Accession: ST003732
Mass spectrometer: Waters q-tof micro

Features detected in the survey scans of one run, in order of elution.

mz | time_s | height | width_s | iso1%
239.106 | 33 | 3.9e3 | 2 | -
118.087 | 33 | 1.0e4 | 3 | 5
258.111 | 33 | 4.5e3 | 3 | -
204.123 | 33 | 1.7e3 | 3 | -
140.069 | 33 | 2.1e3 | 2 | -
162.113 | 34 | 5.8e3 | 4 | -
280.092 | 34 | 2.5e3 | 2 | -
187.097 | 34 | 4.4e3 | 3 | -
241.156 | 34 | 3.6e3 | 3 | 16
146.118 | 34 | 2.8e3 | 3 | 19
85.028 | 34 | 2.4e3 | 3 | -
173.081 | 34 | 2.1e3 | 3 | -
122.072 | 34 | 8.3e3 | 2 | -
144.048 | 34 | 3.6e3 | 1 | -
265.112 | 34 | 2.4e3 | 1 | -
156.043 | 34 | 2.0e3 | 2 | -
131.118 | 34 | 1.9e3 | 2 | -
160.035 | 34 | 1.8e3 | 2 | -
261.130 | 34 | 3.4e3 | 2 | -
133.087 | 34 | 2.0e3 | 4 | 19
321.130 | 34 | 1.5e3 | 2 | -
260.186 | 34 | 1.1e4 | 3 | 15
116.071 | 34 | 8.0e3 | 3 | -
277.105 | 34 | 3.2e3 | 2 | -
217.105 | 34 | 2.6e3 | 2 | -
239.149 | 35 | 2.9e3 | 3 | -
202.180 | 35 | 2.3e3 | 2 | -
152.071 | 35 | 2.1e3 | 3 | 12
296.068 | 35 | 1.8e3 | 3 | -
170.082 | 35 | 1.7e3 | 3 | -
176.066 | 35 | 1.4e3 | 2 | -
322.192 | 35 | 1.6e3 | 2 | -
288.217 | 36 | 3.0e3 | 2 | 16
362.758 | 36 | 2.1e3 | 4 | 51
226.181 | 36 | 1.9e3 | 2 | -
585.376 | 36 | 1.7e3 | 2 | -
358.229 | 37 | 3.9e3 | 2 | 27
243.183 | 37 | 3.8e3 | 3 | 26
443.231 | 37 | 1.5e3 | 3 | -
302.197 | 37 | 3.1e3 | 2 | 21
120.081 | 37 | 3.3e3 | 5 | 10
485.359 | 38 | 5.3e3 | 3 | 33
193.138 | 38 | 1.6e3 | 2 | 35
104.114 | 38 | 2.1e3 | 1 | -
175.148 | 39 | 2.8e3 | 3 | 12
228.195 | 39 | 2.7e3 | 3 | 19
266.152 | 39 | 1.7e3 | 3 | 16
193.159 | 39 | 1.5e3 | 2 | -
250.178 | 39 | 3.8e3 | 4 | -
186.223 | 39 | 2.0e3 | 3 | -
266.156 | 39 | 1.6e3 | 2 | -
188.201 | 40 | 1.6e3 | 2 | -
415.211 | 41 | 4.4e3 | 3 | 27
471.305 | 41 | 3.2e3 | 3 | -
460.270 | 41 | 2.2e3 | 2 | -
119.085 | 41 | 1.7e3 | 3 | -
344.281 | 43 | 1.4e3 | 3 | -
381.250 | 45 | 1.4e3 | 3 | -
240.232 | 45 | 2.3e3 | 4 | 17
478.322 | 45 | 4.9e3 | 3 | -
280.136 | 46 | 2.1e3 | 3 | -
479.328 | 46 | 1.5e3 | 3 | -
200.239 | 47 | 3.2e3 | 2 | -
200.237 | 47 | 3.6e3 | 3 | 15
452.322 | 47 | 1.1e4 | 3 | -
304.301 | 48 | 1.0e4 | 3 | 25
317.197 | 48 | 7.1e3 | 3 | 19
435.296 | 48 | 6.6e3 | 3 | 26
505.220 | 48 | 2.7e3 | 3 | 38
480.352 | 48 | 1.8e3 | 2 | 39
457.275 | 48 | 1.4e3 | 3 | -
214.253 | 50 | 4.8e3 | 3 | -
274.274 | 51 | 2.1e3 | 3 | 25
230.248 | 51 | 1.5e3 | 3 | -
526.361 | 51 | 3.0e3 | 3 | 61
274.276 | 51 | 2.2e3 | 2 | 23
698.358 | 51 | 4.4e3 | 3 | 43
670.328 | 51 | 9.6e3 | 3 | 36
699.355 | 51 | 1.8e3 | 3 | -
697.337 | 51 | 1.6e3 | 2 | -
691.257 | 51 | 8.7e3 | 4 | 36
653.301 | 51 | 4.0e3 | 3 | -
675.279 | 51 | 1.9e3 | 2 | 41
468.389 | 51 | 1.8e3 | 4 | -
675.288 | 52 | 1.9e3 | 3 | -
512.414 | 52 | 1.6e3 | 4 | -
671.335 | 52 | 3.4e3 | 2 | 20
422.327 | 52 | 1.4e3 | 4 | -
711.357 | 52 | 2.8e3 | 3 | -
372.312 | 52 | 5.1e3 | 3 | 23
301.142 | 54 | 6.1e3 | 4 | 19
534.285 | 56 | 1.9e3 | 3 | 37
448.344 | 56 | 6.0e3 | 3 | 22
489.229 | 56 | 5.3e3 | 2 | 41
489.226 | 56 | 5.0e3 | 4 | 43
494.325 | 57 | 2.0e3 | 3 | -
474.358 | 57 | 1.7e3 | 3 | 34
490.235 | 57 | 1.5e3 | 2 | -
228.269 | 58 | 7.6e3 | 3 | 17
424.343 | 58 | 5.6e3 | 5 | -
425.346 | 59 | 1.9e3 | 5 | -
425.216 | 59 | 3.3e3 | 3 | 24
441.189 | 59 | 3.1e3 | 2 | 21
412.340 | 61 | 1.5e3 | 5 | -
520.341 | 61 | 1.9e3 | 4 | 31
185.118 | 62 | 8.2e3 | 3 | 16
309.205 | 62 | 2.4e3 | 4 | -
287.222 | 62 | 2.2e3 | 3 | -
245.176 | 62 | 1.9e3 | 3 | 20
338.343 | 62 | 1.4e3 | 17 | -
450.359 | 62 | 2.9e3 | 3 | 34
139.113 | 62 | 2.2e3 | 3 | 7
288.290 | 63 | 2.3e3 | 3 | 22
466.327 | 65 | 2.0e3 | 2 | -
476.374 | 68 | 3.4e3 | 4 | -
284.332 | 68 | 2.8e3 | 3 | 26
688.520 | 68 | 1.7e3 | 3 | 41
466.331 | 68 | 1.5e3 | 2 | -
644.490 | 69 | 2.4e3 | 3 | 38
644.498 | 69 | 2.1e3 | 2 | 43
228.233 | 69 | 4.6e3 | 3 | 19
280.098 | 69 | 4.4e3 | 4 | 20
430.179 | 69 | 2.3e3 | 3 | -
600.467 | 71 | 2.7e3 | 3 | 37
556.441 | 71 | 3.2e3 | 3 | 35
402.357 | 72 | 4.2e3 | 3 | 15
512.415 | 72 | 3.6e3 | 3 | 31
352.320 | 72 | 2.1e3 | 3 | -
104.107 | 73 | 1.9e3 | 4 | -
434.340 | 73 | 2.6e3 | 5 | -
695.364 | 73 | 9.6e3 | 3 | 46
681.343 | 73 | 4.1e3 | 3 | -
710.394 | 73 | 2.6e3 | 3 | -
659.287 | 74 | 8.8e3 | 3 | 39
468.389 | 74 | 2.8e3 | 3 | -
452.371 | 74 | 2.1e3 | 5 | 31
256.300 | 75 | 4.9e3 | 3 | 15
424.365 | 75 | 1.4e3 | 2 | -
407.335 | 76 | 3.1e3 | 3 | -
363.312 | 77 | 3.7e3 | 3 | 22
702.539 | 77 | 1.5e3 | 3 | -
480.345 | 78 | 8.6e3 | 3 | 25
319.285 | 79 | 1.9e3 | 2 | -
614.483 | 80 | 1.5e3 | 2 | -
482.360 | 81 | 9.0e3 | 3 | 27
570.455 | 82 | 1.8e3 | 3 | 49
195.123 | 82 | 1.5e3 | 6 | -
330.337 | 82 | 7.6e3 | 2 | 21
526.431 | 83 | 2.1e3 | 3 | -
508.375 | 83 | 3.3e3 | 3 | 22
506.361 | 83 | 2.2e3 | 2 | 30
602.377 | 85 | 1.0e4 | 5 | -
582.390 | 85 | 4.3e3 | 3 | 24
866.602 | 85 | 3.9e3 | 3 | -
545.408 | 85 | 3.5e3 | 3 | 29
1163.783 | 85 | 3.4e3 | 3 | 76
863.599 | 85 | 3.3e3 | 2 | 65
1148.309 | 85 | 3.8e3 | 3 | 37
301.185 | 85 | 2.4e3 | 4 | -
582.892 | 86 | 2.7e3 | 3 | -
647.367 | 86 | 1.8e3 | 3 | 42
867.099 | 86 | 2.4e3 | 1 | -
603.375 | 86 | 4.5e3 | 6 | 28
104.107 | 86 | 3.1e3 | 5 | 7
301.199 | 86 | 1.7e3 | 2 | -
545.402 | 86 | 1.7e3 | 2 | -
421.348 | 87 | 1.9e3 | 2 | -
653.386 | 87 | 5.5e3 | 6 | -
428.373 | 88 | 7.5e3 | 3 | 25
377.326 | 88 | 2.1e3 | 4 | -
348.284 | 92 | 1.4e3 | 2 | -
326.305 | 93 | 3.8e3 | 3 | -
436.354 | 94 | 4.3e3 | 3 | 35
256.262 | 95 | 1.8e3 | 4 | -
531.270 | 95 | 1.5e3 | 1 | 28
430.389 | 95 | 2.0e3 | 2 | -
515.297 | 96 | 2.0e3 | 3 | 32
431.385 | 97 | 9.0e3 | 3 | 26
237.149 | 97 | 5.7e3 | 4 | 16
109.101 | 97 | 2.2e3 | 3 | -
175.149 | 97 | 1.2e4 | 3 | 19
250.178 | 97 | 1.1e4 | 4 | 17
193.159 | 97 | 8.4e3 | 3 | -
425.283 | 97 | 3.4e3 | 4 | -
209.154 | 97 | 3.1e3 | 3 | -
406.293 | 97 | 2.6e3 | 4 | -
422.267 | 97 | 2.4e3 | 3 | -
191.143 | 97 | 2.3e3 | 3 | -
133.101 | 97 | 2.2e3 | 3 | -
147.117 | 97 | 1.8e3 | 3 | 18
181.159 | 97 | 1.5e3 | 2 | -
221.175 | 97 | 7.7e3 | 3 | -
266.171 | 97 | 6.6e3 | 4 | 15
173.133 | 97 | 6.0e3 | 3 | 16
211.170 | 97 | 3.5e3 | 3 | -
226.180 | 97 | 3.3e3 | 3 | -
163.148 | 97 | 3.0e3 | 3 | 18
210.185 | 97 | 2.9e3 | 3 | -
95.086 | 97 | 1.9e3 | 3 | -
149.133 | 97 | 1.8e3 | 3 | -
